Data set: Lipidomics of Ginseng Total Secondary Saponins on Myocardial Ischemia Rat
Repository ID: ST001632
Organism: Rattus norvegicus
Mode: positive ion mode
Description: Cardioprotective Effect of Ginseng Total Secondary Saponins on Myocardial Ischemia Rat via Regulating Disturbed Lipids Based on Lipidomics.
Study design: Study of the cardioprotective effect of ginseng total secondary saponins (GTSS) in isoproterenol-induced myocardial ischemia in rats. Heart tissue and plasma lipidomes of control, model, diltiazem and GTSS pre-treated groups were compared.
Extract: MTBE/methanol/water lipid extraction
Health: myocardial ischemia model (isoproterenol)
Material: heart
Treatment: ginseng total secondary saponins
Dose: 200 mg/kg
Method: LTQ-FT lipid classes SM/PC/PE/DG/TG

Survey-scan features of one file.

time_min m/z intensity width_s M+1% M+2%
3.29 696.538 8.7e3 8 - -
3.42 809.621 5.9e3 9 - -
3.42 837.653 2.3e3 6 - -
3.49 905.679 3.6e3 3 - -
4.09 696.537 1.7e3 9 - -
4.38 702.496 1.9e3 15 - -
4.45 815.580 2.9e3 26 - -
4.99 570.930 6.3e3 4 - -
5.22 927.661 2.7e3 15 - -
5.24 793.598 1.5e3 5 - -
5.64 406.353 4.8e3 6 - -
5.74 793.599 2.0e3 9 - -
5.90 928.665 1.1e3 8 - -
5.94 748.254 2.4e3 22 - -
6.09 788.211 3.7e3 20 - -
6.10 720.223 4.6e3 21 - -
6.10 793.598 2.4e3 17 - -
6.19 594.160 2.4e3 17 - -
6.37 816.583 1.6e3 7 - -
6.41 667.102 3.5e3 5 - -
6.41 809.621 2.3e3 35 - -
6.45 402.321 3.1e3 7 - -
6.46 663.290 5.1e3 5 - -
6.48 928.664 2.4e3 15 - -
6.53 616.176 4.5e3 29 57 -
6.55 676.234 3.4e3 15 - -
6.62 680.316 2.8e3 14 - -
6.66 440.337 6.0e3 6 - -
6.73 468.308 5.4e3 6 - -
6.73 647.233 4.0e3 24 - -
6.81 440.337 4.4e3 4 - -
6.87 696.537 3.3e3 38 - -
6.93 476.277 5.9e3 6 - -
6.98 927.661 8.5e3 10 - -
7.02 793.598 7.2e3 23 - -
7.08 809.621 4.7e3 25 - -
7.11 603.293 7.4e3 9 - -
7.13 927.661 6.6e3 15 - -
7.13 696.536 5.8e3 14 - -
7.28 664.345 7.9e3 7 - -
7.28 482.324 5.8e3 6 - -
7.29 516.306 6.4e3 7 - -
7.32 630.192 1.0e4 11 - -
8.19 480.298 9.9e3 5 - -
8.64 544.340 9.1e3 11 - -
8.69 570.278 7.3e3 5 - -
8.69 552.306 3.9e3 15 - -
8.72 466.329 9.2e3 9 - -
8.77 527.296 3.0e3 7 - -
8.80 440.373 9.5e3 9 - -
8.80 793.598 5.3e3 7 - -
8.82 426.357 4.7e3 7 - -
8.87 928.664 6.0e3 18 - -
8.90 530.345 5.0e3 8 - -
8.96 504.306 9.1e3 6 - -
8.96 526.377 5.3e3 9 - -
9.21 509.343 9.7e3 14 - -
9.26 454.389 7.4e3 5 - -
9.35 712.195 9.3e3 11 - -
9.43 712.243 4.5e3 8 - -
9.45 827.438 4.6e3 6 - -
9.46 426.218 5.3e3 17 - -
9.49 466.329 7.8e3 4 - -
9.56 816.583 6.0e3 4 - -
9.61 526.293 4.9e3 23 - -
9.67 518.322 4.9e3 9 - -
9.74 703.500 3.6e3 12 - -
9.83 461.263 9.2e3 3 - -
9.85 810.624 4.5e3 5 - -
9.95 456.405 6.5e3 7 - -
9.96 668.448 5.8e3 5 - -
9.96 712.245 4.2e3 7 - -
10.10 426.218 6.9e3 16 - -
10.16 809.621 9.8e3 21 - -
10.18 404.236 4.9e3 13 - -
10.29 810.625 6.5e3 19 - -
10.31 731.437 8.6e3 5 - -
10.32 736.392 1.0e4 4 - -
10.32 470.420 6.1e3 6 - -
10.42 928.664 1.0e4 13 - -
10.61 524.371 6.7e3 7 - -
10.67 484.436 9.9e3 10 - -
10.71 544.339 4.2e3 5 - -
10.72 809.622 7.0e3 7 - -
10.74 526.292 8.7e3 12 - -
10.77 793.598 9.1e3 16 - -
10.82 559.417 6.7e3 7 - -
10.86 904.693 7.6e3 7 - -
10.93 564.403 9.1e3 5 - -
11.01 815.491 9.6e3 22 - -
11.04 502.293 1.0e4 20 - -
11.62 702.496 8.3e3 10 - -
14.32 759.572 8.6e3 13 - -
14.59 892.796 9.1e3 5 - -
15.09 789.618 9.5e3 5 - -
16.22 792.553 8.9e3 7 - -
16.23 760.584 9.6e3 4 - -
16.76 794.603 1.0e4 7 - -
16.78 787.603 9.6e3 4 - -
16.81 792.553 7.6e3 17 - -
16.82 886.821 6.3e3 6 - -
16.84 912.749 7.2e3 8 - -
17.24 810.625 1.0e4 16 - -
17.24 956.864 8.0e3 12 - -
17.38 888.837 8.6e3 7 - -
17.38 900.800 8.2e3 6 77 -
17.42 425.214 9.7e3 10 - -
17.42 792.552 8.1e3 12 - -
17.42 982.881 6.8e3 6 - -
17.58 848.769 9.9e3 10 - -
17.58 425.214 8.1e3 14 - -
17.62 810.625 8.1e3 8 - -
17.64 875.788 7.5e3 10 - -
17.64 792.551 6.6e3 8 - -
17.67 794.602 5.7e3 11 - -
17.83 875.789 7.8e3 5 - -
17.86 794.602 7.5e3 33 - -
17.89 879.820 7.4e3 11 - -
17.89 441.188 7.0e3 8 - -
17.90 905.834 8.8e3 6 - -
17.95 900.804 7.7e3 5 - -
17.97 811.603 9.2e3 41 - -
17.97 813.657 6.8e3 7 - -
17.98 851.788 6.7e3 30 - -
17.98 928.664 6.0e3 7 - -
18.00 803.543 6.7e3 11 - -
18.01 782.568 7.9e3 27 - -
18.03 429.240 6.7e3 15 - -
18.08 903.820 5.3e3 13 - -
18.28 875.788 8.6e3 10 - -
18.28 906.682 4.9e3 4 - -
18.28 454.293 4.7e3 7 - -
18.30 681.517 6.6e3 8 - -
18.31 813.657 7.0e3 37 - -
18.31 803.542 4.6e3 9 - -
18.42 849.773 3.9e3 7 - -
18.46 811.603 5.7e3 7 - -
18.50 590.237 7.9e3 12 - -
18.50 681.519 5.3e3 9 - -
18.55 794.602 7.9e3 28 - -
18.55 1013.931 7.1e3 5 - -
18.55 768.553 6.7e3 9 - -
18.55 792.552 5.0e3 11 - -
18.57 875.788 9.2e3 9 - -
18.60 928.664 9.6e3 8 - -
18.68 816.583 6.1e3 18 - -
18.76 877.805 5.7e3 24 - -
18.87 413.266 8.8e3 21 - -
18.87 900.802 4.4e3 10 - -
18.88 803.542 7.3e3 27 - -
18.90 786.600 6.1e3 27 - -
18.90 816.583 4.5e3 11 - -
18.90 792.550 4.2e3 8 - -
18.99 590.237 6.8e3 26 - -
19.12 902.817 4.0e3 15 - -
19.28 1014.942 7.5e3 9 - -
19.36 1015.943 5.1e3 5 - -
19.40 963.914 7.7e3 13 - -
19.43 905.679 5.9e3 17 - -
19.45 988.926 9.6e3 17 - -
19.47 936.894 6.7e3 12 - -
19.50 874.785 7.0e3 67 - -
19.55 792.552 3.5e3 14 - -
19.61 875.789 5.8e3 6 - -
19.63 786.600 4.6e3 15 - -
19.64 794.601 6.8e3 44 - -
19.72 848.771 7.3e3 28 - -
19.74 792.551 3.9e3 5 - -
19.75 900.800 4.0e3 10 - -
19.79 590.237 7.0e3 56 - -
19.79 681.516 3.5e3 9 - -
19.98 877.804 5.1e3 19 - -
19.99 816.584 5.6e3 9 - -
20.01 815.490 4.7e3 43 - -
20.02 902.817 5.8e3 12 - -
20.07 905.678 5.8e3 7 - -
20.10 786.599 6.5e3 12 - -
20.12 810.599 6.7e3 39 - -
20.13 792.550 3.6e3 11 - -
20.15 804.547 5.7e3 7 - -
20.18 717.465 3.3e3 7 - -
20.20 990.942 5.2e3 8 - -
20.31 812.654 8.0e3 9 - -
20.39 848.770 6.6e3 22 - -
20.45 905.679 5.1e3 8 - -
20.49 810.625 9.2e3 7 - -
20.49 804.544 6.1e3 5 - -
20.52 717.468 4.9e3 9 - -
20.63 794.602 6.7e3 20 - -
20.65 850.787 5.8e3 10 - -
20.74 815.490 5.5e3 25 - -
20.74 927.661 5.3e3 10 - -
20.74 717.466 5.2e3 12 - -
20.77 413.266 1.0e4 23 - -
20.84 905.680 7.6e3 13 - -
20.88 804.545 3.8e3 12 - -
20.96 810.599 3.9e3 17 - -
21.04 812.655 6.0e3 6 - -
21.08 717.466 5.3e3 15 - -
21.14 794.601 6.6e3 8 - -
